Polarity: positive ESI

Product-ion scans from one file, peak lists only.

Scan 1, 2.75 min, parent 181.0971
180.102 : 114, 181.097 : 999

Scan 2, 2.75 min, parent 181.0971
125.071 : 172, 181.098 : 999

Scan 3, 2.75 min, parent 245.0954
181.097 : 999, 245.096 : 720

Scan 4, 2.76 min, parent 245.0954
181.097 : 999, 245.096 : 744

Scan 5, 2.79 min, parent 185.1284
86.096 : 427, 185.129 : 999

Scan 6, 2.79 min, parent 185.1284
86.096 : 436, 185.129 : 999

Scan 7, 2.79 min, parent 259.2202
185.128 : 999, 186.132 : 96, 259.220 : 289

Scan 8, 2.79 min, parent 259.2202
92.110 : 999, 259.220 : 461

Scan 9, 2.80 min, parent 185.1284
185.128 : 999

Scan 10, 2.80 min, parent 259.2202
92.110 : 999, 259.220 : 415

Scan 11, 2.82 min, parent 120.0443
92.050 : 160, 120.044 : 999

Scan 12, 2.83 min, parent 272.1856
58.065 : 381, 272.186 : 999

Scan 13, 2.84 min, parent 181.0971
181.097 : 999

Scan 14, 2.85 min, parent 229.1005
181.097 : 999, 229.101 : 304

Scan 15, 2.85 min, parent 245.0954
181.097 : 999, 245.096 : 263

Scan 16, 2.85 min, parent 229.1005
181.097 : 999, 229.101 : 330

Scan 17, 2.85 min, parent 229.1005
181.097 : 999, 229.101 : 326

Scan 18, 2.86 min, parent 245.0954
181.097 : 999, 245.096 : 251

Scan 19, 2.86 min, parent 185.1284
185.128 : 999

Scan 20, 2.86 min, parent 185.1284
86.096 : 321, 185.129 : 999

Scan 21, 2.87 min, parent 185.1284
86.096 : 246, 185.129 : 999

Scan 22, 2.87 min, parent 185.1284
86.096 : 316, 185.129 : 999

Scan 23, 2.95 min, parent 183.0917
95.085 : 30, 123.080 : 108, 137.096 : 14, 165.091 : 15, 183.092 : 999

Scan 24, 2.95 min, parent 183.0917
95.086 : 46, 123.081 : 185, 137.096 : 21, 165.091 : 27, 183.091 : 999

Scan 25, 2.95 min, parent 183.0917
95.086 : 242, 123.080 : 999, 137.096 : 112, 165.091 : 138, 183.093 : 808

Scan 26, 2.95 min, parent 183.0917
95.085 : 239, 123.080 : 999, 137.096 : 135, 165.091 : 135, 183.092 : 497

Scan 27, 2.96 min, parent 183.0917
43.018 : 222, 95.086 : 380, 123.081 : 999, 183.091 : 422

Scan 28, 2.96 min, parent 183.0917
43.018 : 27, 95.086 : 51, 123.080 : 142, 183.092 : 999

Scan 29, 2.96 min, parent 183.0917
43.018 : 188, 95.086 : 363, 123.081 : 999, 137.096 : 113, 183.091 : 770

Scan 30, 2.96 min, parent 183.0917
43.018 : 217, 95.086 : 390, 123.080 : 999, 183.091 : 606

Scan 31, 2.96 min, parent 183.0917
181.097 : 45, 183.092 : 999

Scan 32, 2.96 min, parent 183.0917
95.085 : 27, 123.080 : 114, 137.096 : 16, 165.091 : 18, 183.092 : 999

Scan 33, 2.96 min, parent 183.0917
95.086 : 98, 123.080 : 382, 137.096 : 43, 165.091 : 58, 183.091 : 999

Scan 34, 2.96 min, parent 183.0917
95.085 : 276, 123.080 : 999, 137.096 : 122, 165.091 : 144, 183.092 : 541

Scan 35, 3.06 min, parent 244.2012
88.076 : 25, 102.034 : 43, 111.020 : 21, 158.003 : 22, 169.086 : 60, 171.149 : 35, 183.101 : 41, 197.128 : 40, 202.078 : 904, 203.081 : 118, 203.086 : 29, 211.144 : 999, 212.147 : 121

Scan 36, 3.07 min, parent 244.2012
77.091 : 999

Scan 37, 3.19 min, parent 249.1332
249.133 : 999

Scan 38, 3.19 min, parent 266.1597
266.160 : 999

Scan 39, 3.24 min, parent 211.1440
147.117 : 377, 151.112 : 999, 193.122 : 494, 211.141 : 554

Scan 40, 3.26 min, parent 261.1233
261.123 : 999

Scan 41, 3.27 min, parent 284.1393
284.139 : 999

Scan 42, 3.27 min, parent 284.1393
130.065 : 999, 284.140 : 743

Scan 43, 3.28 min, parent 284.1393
130.065 : 999, 284.140 : 709

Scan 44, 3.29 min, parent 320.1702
88.076 : 29, 102.034 : 33, 111.080 : 42, 123.080 : 25, 153.091 : 28, 171.102 : 62, 171.149 : 31, 183.102 : 29, 188.128 : 34, 202.078 : 959, 203.081 : 122, 203.086 : 29, 211.144 : 585, 212.147 : 69, 245.128 : 999, 246.132 : 148, 271.115 : 42, 284.139 : 35

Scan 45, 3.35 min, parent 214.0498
186.055 : 71, 214.050 : 999

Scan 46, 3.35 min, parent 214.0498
186.055 : 79, 214.050 : 999

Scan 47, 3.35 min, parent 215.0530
215.053 : 999

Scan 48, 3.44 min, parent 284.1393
284.139 : 999

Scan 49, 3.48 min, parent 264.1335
263.130 : 65, 263.137 : 23, 264.134 : 999

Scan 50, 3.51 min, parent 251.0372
251.037 : 999

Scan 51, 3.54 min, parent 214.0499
213.996 : 6, 214.007 : 5, 214.050 : 999, 214.103 : 7, 214.162 : 5

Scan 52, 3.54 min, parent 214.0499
158.027 : 6, 214.050 : 999

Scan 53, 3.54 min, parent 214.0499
214.050 : 999

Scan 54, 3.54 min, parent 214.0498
186.055 : 65, 214.050 : 999

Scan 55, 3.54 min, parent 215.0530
187.058 : 53, 215.053 : 999

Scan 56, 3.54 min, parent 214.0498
213.996 : 7, 214.007 : 6, 214.050 : 999, 214.104 : 6

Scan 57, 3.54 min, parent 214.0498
158.027 : 8, 214.050 : 999

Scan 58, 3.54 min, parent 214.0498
213.996 : 7, 214.050 : 999, 214.092 : 11

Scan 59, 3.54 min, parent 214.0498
158.027 : 33, 214.050 : 999

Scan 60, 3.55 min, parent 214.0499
158.027 : 37, 214.050 : 999
